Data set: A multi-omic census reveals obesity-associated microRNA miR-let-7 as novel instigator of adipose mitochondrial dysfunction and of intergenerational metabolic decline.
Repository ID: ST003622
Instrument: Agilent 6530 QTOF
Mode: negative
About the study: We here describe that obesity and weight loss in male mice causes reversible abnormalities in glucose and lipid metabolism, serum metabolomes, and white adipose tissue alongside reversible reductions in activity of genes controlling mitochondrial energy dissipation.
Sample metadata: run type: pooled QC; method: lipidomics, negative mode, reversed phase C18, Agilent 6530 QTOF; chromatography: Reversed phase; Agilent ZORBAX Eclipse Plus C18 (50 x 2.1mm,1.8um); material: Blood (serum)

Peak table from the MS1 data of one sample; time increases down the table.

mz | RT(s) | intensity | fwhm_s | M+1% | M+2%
240.975 | 7 | 1.2e3 | 3 | - | -
171.101 | 8 | 1.1e3 | 8 | - | -
217.123 | 10 | 2.1e3 | 7 | - | -
221.011 | 10 | 1.3e3 | 4 | - | -
113.073 | 11 | 2.8e3 | 12 | - | -
180.974 | 11 | 1.2e3 | 11 | - | -
197.050 | 12 | 1.4e3 | 7 | - | -
423.147 | 13 | 1.3e3 | 9 | - | -
283.035 | 15 | 1.1e3 | 4 | - | -
291.009 | 15 | 1.8e3 | 5 | - | -
138.020 | 15 | 1.5e3 | 6 | - | -
475.209 | 15 | 1.3e3 | 2 | - | -
300.010 | 15 | 1.2e3 | 2 | - | -
311.173 | 16 | 1.1e3 | 3 | - | -
1336.754 | 19 | 1.7e3 | 6 | - | -
958.971 | 21 | 2.2e3 | 27 | 29 | -
1340.985 | 25 | 1.8e3 | 29 | - | -
982.988 | 34 | 1.7e3 | 26 | - | -
303.000 | 46 | 1.4e3 | 5 | - | -
551.032 | 46 | 1.1e3 | 5 | - | -
301.004 | 46 | 2.3e3 | 4 | - | -
292.030 | 46 | 2.0e3 | 6 | - | -
138.021 | 46 | 1.2e3 | 5 | - | -
539.003 | 46 | 1.2e3 | 6 | - | -
314.981 | 46 | 1.2e3 | 5 | - | -
423.151 | 46 | 1.1e3 | 3 | - | -
421.159 | 46 | 2.3e3 | 11 | - | -
871.517 | 46 | 2.2e3 | 3 | 58 | 44
221.019 | 46 | 1.9e3 | 7 | - | -
607.360 | 46 | 1.8e3 | 2 | - | -
300.008 | 46 | 1.5e3 | 2 | - | -
283.039 | 46 | 1.4e3 | 3 | - | -
939.583 | 46 | 1.3e3 | 3 | 66 | -
256.236 | 46 | 1.3e3 | 5 | - | -
257.178 | 47 | 3.2e3 | 3 | - | -
543.352 | 47 | 2.9e3 | 5 | 36 | -
215.036 | 47 | 2.8e3 | 12 | - | -
169.124 | 47 | 2.6e3 | 3 | - | -
217.121 | 47 | 2.4e3 | 4 | - | -
269.213 | 47 | 2.3e3 | 5 | - | -
249.149 | 47 | 1.9e3 | 4 | - | -
313.079 | 47 | 1.8e3 | 3 | - | -
698.318 | 47 | 1.5e3 | 3 | - | -
219.004 | 47 | 1.4e3 | 5 | - | -
563.330 | 47 | 1.4e3 | 3 | - | -
391.284 | 47 | 1.1e3 | 3 | - | -
143.024 | 47 | 2.7e3 | 5 | - | -
456.996 | 47 | 2.0e3 | 6 | - | -
620.302 | 47 | 1.9e3 | 4 | - | -
501.298 | 47 | 1.8e3 | 3 | - | -
621.309 | 47 | 1.4e3 | 3 | - | -
415.306 | 47 | 1.3e3 | 5 | - | -
821.486 | 47 | 1.2e3 | 3 | - | -
373.165 | 47 | 1.1e3 | 3 | - | -
353.215 | 48 | 2.1e3 | 3 | - | -
151.000 | 48 | 1.6e3 | 5 | - | -
155.001 | 48 | 1.6e3 | 5 | - | -
608.315 | 48 | 1.2e3 | 3 | - | -
301.010 | 48 | 1.2e3 | 3 | - | -
433.218 | 48 | 1.1e3 | 2 | - | -
295.227 | 48 | 3.1e3 | 5 | - | -
276.994 | 48 | 2.4e3 | 4 | - | -
309.180 | 48 | 2.2e3 | 6 | - | -
132.869 | 48 | 1.8e3 | 5 | - | -
209.005 | 48 | 1.3e3 | 4 | - | -
376.105 | 48 | 1.2e3 | 3 | - | -
500.176 | 48 | 1.2e3 | 4 | - | -
315.254 | 48 | 1.1e3 | 2 | - | -
253.216 | 49 | 2.9e3 | 12 | - | -
293.050 | 49 | 2.9e3 | 6 | - | -
113.990 | 49 | 2.4e3 | 6 | - | -
101.004 | 49 | 2.1e3 | 4 | - | -
134.867 | 49 | 1.8e3 | 6 | - | -
405.197 | 49 | 1.5e3 | 3 | - | -
733.442 | 49 | 1.5e3 | 4 | - | -
335.220 | 49 | 1.3e3 | 3 | - | -
686.317 | 49 | 1.3e3 | 4 | - | -
499.331 | 49 | 1.3e3 | 4 | - | -
377.157 | 49 | 2.0e3 | 3 | - | -
777.466 | 49 | 1.3e3 | 4 | - | -
240.974 | 49 | 1.2e3 | 3 | - | -
401.133 | 49 | 1.1e3 | 5 | - | -
573.328 | 50 | 2.2e3 | 16 | - | -
475.215 | 50 | 1.4e3 | 6 | - | -
269.089 | 50 | 2.3e3 | 6 | - | -
1162.182 | 51 | 3.0e3 | 4 | - | -
1246.184 | 51 | 1.8e3 | 2 | - | -
1214.181 | 51 | 1.8e3 | 6 | - | -
337.208 | 52 | 2.8e3 | 9 | - | -
984.997 | 52 | 2.6e3 | 5 | - | -
1186.151 | 52 | 2.3e3 | 5 | - | -
689.409 | 52 | 1.9e3 | 9 | - | -
1031.978 | 52 | 1.2e3 | 4 | - | -
1051.947 | 52 | 2.1e3 | 5 | - | -
698.415 | 52 | 1.7e3 | 4 | - | -
1036.998 | 53 | 1.9e3 | 6 | - | -
627.018 | 53 | 1.4e3 | 15 | - | -
1198.183 | 53 | 1.3e3 | 5 | - | -
1077.985 | 53 | 1.2e3 | 3 | - | -
1092.138 | 53 | 2.8e3 | 5 | - | -
